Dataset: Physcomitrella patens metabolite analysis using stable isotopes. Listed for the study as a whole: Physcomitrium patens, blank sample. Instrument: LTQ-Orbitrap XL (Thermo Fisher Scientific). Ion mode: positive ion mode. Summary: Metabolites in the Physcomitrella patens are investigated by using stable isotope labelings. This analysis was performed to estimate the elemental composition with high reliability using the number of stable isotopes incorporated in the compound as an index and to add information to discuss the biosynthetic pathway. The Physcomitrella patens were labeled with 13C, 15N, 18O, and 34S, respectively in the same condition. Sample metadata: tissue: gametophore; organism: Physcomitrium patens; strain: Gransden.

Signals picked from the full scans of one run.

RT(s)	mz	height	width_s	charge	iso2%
968	173.136	6.1e4	9	2	-
968	368.155	5.3e4	14	1	-
968	174.632	3.6e4	12	-	-
970	364.124	1.5e5	10	1	-
970	398.156	1.4e5	10	-	-
970	400.150	1.1e5	10	-	-
970	370.134	4.9e4	12	-	-
970	217.147	2.9e4	12	2	-
970	433.287	2.9e4	12	-	-
970	347.097	2.6e4	10	-	-
972	447.022	2.7e4	12	-	-
977	370.244	9.4e4	8	1	-
977	419.077	3.2e4	10	-	-
979	172.154	6.8e4	18	-	-
982	283.107	2.0e5	8	1	-
982	141.959	9.1e4	326	-	-
982	247.136	8.2e4	11	1	-
982	300.207	4.2e4	9	1	79
982	363.257	4.2e4	9	1	-
982	362.283	3.0e4	8	1	-
982	457.151	2.7e4	8	-	-
984	303.198	1.1e5	11	1	-
984	289.183	7.7e4	9	1	-
984	434.129	5.2e4	8	1	-
984	244.144	5.2e4	9	-	-
984	275.203	4.5e4	11	1	-
984	246.139	3.9e4	9	-	-
984	286.191	3.7e4	9	-	-
984	426.265	3.5e4	11	1	-
984	399.245	3.2e4	11	1	29
984	301.204	3.0e4	11	-	-
984	361.266	2.8e4	8	-	-
985	349.113	5.1e4	15	1	-
985	335.134	5.1e4	14	-	-
985	421.043	2.9e4	14	-	-
987	284.207	7.2e4	10	1	-
987	481.153	6.2e4	10	1	-
987	239.149	5.1e4	10	-	-
987	256.175	4.2e4	10	-	-
987	348.129	3.8e4	7	-	-
987	478.156	3.4e4	10	-	-
987	474.174	2.8e4	9	-	-
987	480.156	2.7e4	10	-	-
988	522.182	1.2e5	7	1	-
988	519.200	6.8e4	7	-	-
988	493.214	5.9e4	10	-	-
988	496.206	4.7e4	7	-	-
988	312.165	3.6e4	19	-	-
990	347.097	1.8e5	10	1	-
990	382.134	1.7e5	10	1	-
990	365.108	6.8e4	10	-	-
990	407.064	2.8e4	17	-	-
990	410.166	2.6e4	10	-	-
993	398.202	1.5e5	9	1	-
993	370.171	1.4e5	17	1	-
993	412.181	7.9e4	9	1	-
993	367.124	7.8e4	14	1	-
993	249.060	4.8e4	9	-	-
993	317.123	3.1e4	11	-	-
993	400.218	2.6e4	9	-	-
995	182.985	1.9e5	30	-	-
995	392.119	4.9e4	12	-	-
995	238.165	2.9e4	10	-	-
995	396.187	2.7e4	12	-	-
995	513.177	2.6e4	10	-	-
997	378.140	2.1e5	10	1	-
997	406.171	1.0e5	10	-	-
997	361.113	3.7e4	10	-	-
1000	353.126	9.6e4	17	1	-
1000	428.213	5.8e4	10	-	-
1000	383.155	4.2e4	10	-	-
1000	954.368	3.5e4	10	-	-
1002	376.124	1.8e5	10	1	-
1002	391.109	2.8e4	10	-	-
1002	404.155	2.8e4	10	1	-
1005	325.149	2.0e5	10	1	-
1005	163.096	1.6e5	10	-	-
1005	469.168	1.3e5	10	1	-
1005	210.551	9.6e4	10	-	-
1005	370.207	8.5e4	10	-	-
1005	310.178	6.4e4	10	1	82
1005	117.091	3.8e4	12	-	-
1005	425.074	3.5e4	10	-	-
1005	379.069	3.5e4	10	-	-
1005	468.171	3.2e4	12	-	-
1005	424.066	2.7e4	10	-	-
1005	420.095	2.6e4	10	-	-
1005	309.181	2.5e4	10	-	-
1007	303.082	1.6e5	10	-	-
1007	418.127	1.2e5	10	-	-
1007	413.142	6.5e4	10	-	-
1007	417.130	4.4e4	7	-	-
1007	302.085	3.0e4	7	-	-
1012	349.113	1.9e5	12	1	-
1012	421.043	1.4e5	12	1	-
1012	231.050	5.7e4	12	-	-
1012	750.267	5.1e4	7	-	-
1012	414.161	4.9e4	14	1	-
1012	420.035	4.7e4	12	-	-
1012	331.102	3.7e4	12	-	-
1012	455.153	3.5e4	10	-	-
1015	291.183	3.8e4	16	-	-
1015	246.179	3.0e4	9	-	-
1017	436.342	7.2e4	101	1	-
1017	629.255	6.1e4	14	1	-
1017	447.122	5.1e4	9	-	-
1019	158.003	1.3e5	218	-	-
1019	445.134	9.9e4	11	1	-
1019	261.145	9.2e4	9	-	-
1019	462.161	8.2e4	11	-	-
1019	312.165	7.4e4	11	-	-
1019	525.270	6.3e4	9	-	-
1019	309.097	4.5e4	9	-	-
1019	455.173	4.2e4	9	-	-
1019	133.099	3.9e4	9	-	-
1019	340.197	2.8e4	9	-	-
1019	408.114	2.6e4	11	-	-
1021	182.985	1.9e5	23	1	-
1021	171.149	1.4e5	53	-	-
1024	352.197	4.1e4	9	-	-
1024	384.186	2.7e4	14	-	-
1026	198.124	2.0e5	9	2	-
1026	421.043	1.3e5	9	-	-
1026	419.077	1.2e5	14	1	-
1026	394.244	1.1e5	9	-	-
1026	368.127	7.1e4	9	-	-
1026	391.253	7.0e4	9	-	-
1026	393.247	6.9e4	9	-	-
1026	197.626	6.6e4	12	2	-
1026	231.050	5.9e4	9	1	-
1026	196.130	5.4e4	9	-	-
1026	324.165	5.3e4	11	1	-
1026	197.127	4.1e4	9	2	-
1026	750.267	4.0e4	7	-	-
1026	249.061	3.7e4	9	-	-
1026	392.250	3.5e4	9	-	-
1026	196.628	2.8e4	12	-	-
1028	180.144	1.9e5	7	2	-
1028	362.272	1.7e5	9	-	-
1028	181.639	1.3e5	9	2	-
1028	181.141	7.0e4	9	2	-
1028	486.255	5.1e4	9	-	-
1028	360.278	3.5e4	9	-	-
1031	443.027	1.9e5	10	1	-
1031	438.048	1.3e5	10	-	-
1031	739.117	7.7e4	10	-	-
1031	396.014	7.4e4	10	-	-
1031	163.039	6.9e4	10	-	-
1031	397.022	5.6e4	10	-	-
1031	479.075	4.3e4	10	-	-
1031	360.129	4.2e4	10	-	-
1031	219.528	2.7e4	10	-	-
1031	326.145	2.7e4	10	-	-
1035	514.226	1.5e5	8	-	-
1035	353.126	4.1e4	10	-	-
1035	262.047	3.9e4	7	-	-
1035	513.229	2.7e4	6	-	-
1037	456.244	1.2e5	17	1	-
1037	523.088	7.4e4	7	-	-
1037	486.195	4.5e4	7	-	-
1037	522.080	2.9e4	7	-	-
1037	221.115	2.6e4	10	-	-
1039	388.087	9.7e4	15	1	-
1039	233.056	3.2e4	9	-	-
1040	393.176	1.2e5	13	1	-
1040	249.159	5.4e4	8	-	-
1040	289.219	5.0e4	9	1	-
1040	287.188	4.4e4	7	-	-
1040	413.261	3.7e4	12	-	-
1040	464.098	3.0e4	9	-	-
1040	303.198	3.0e4	7	-	-
1042	247.136	1.8e5	9	1	-
1042	289.183	1.4e5	9	1	-
1042	317.214	1.3e5	11	1	-
1042	244.144	7.3e4	9	1	83
1042	314.223	6.8e4	9	1	90
1042	286.191	6.6e4	9	1	72
1042	440.280	4.3e4	9	1	-
1042	465.106	4.2e4	15	1	-
1042	245.142	3.9e4	9	-	-
1042	121.078	3.7e4	9	-	-
1042	315.220	3.7e4	9	1	30
1042	394.235	3.2e4	7	-	-
1042	286.228	2.6e4	9	-	-
1043	182.985	1.8e5	20	-	-
1043	170.160	1.3e5	9	2	-
1043	172.154	1.1e5	6	2	-
1043	171.655	4.5e4	9	-	-
1043	217.147	3.5e4	6	2	-
1043	171.157	3.4e4	8	-	-
1044	339.312	1.5e5	8	1	20
1044	343.300	1.5e5	9	1	-
1044	295.098	1.4e5	8	-	-
1044	342.303	5.2e4	9	1	53
1044	395.674	4.8e4	12	2	-
1044	387.145	2.7e4	9	-	-
1046	305.199	9.5e4	8	-	-
1046	302.207	5.1e4	8	-	-
1048	328.233	4.3e4	9	1	-
1048	283.175	3.4e4	9	-	-
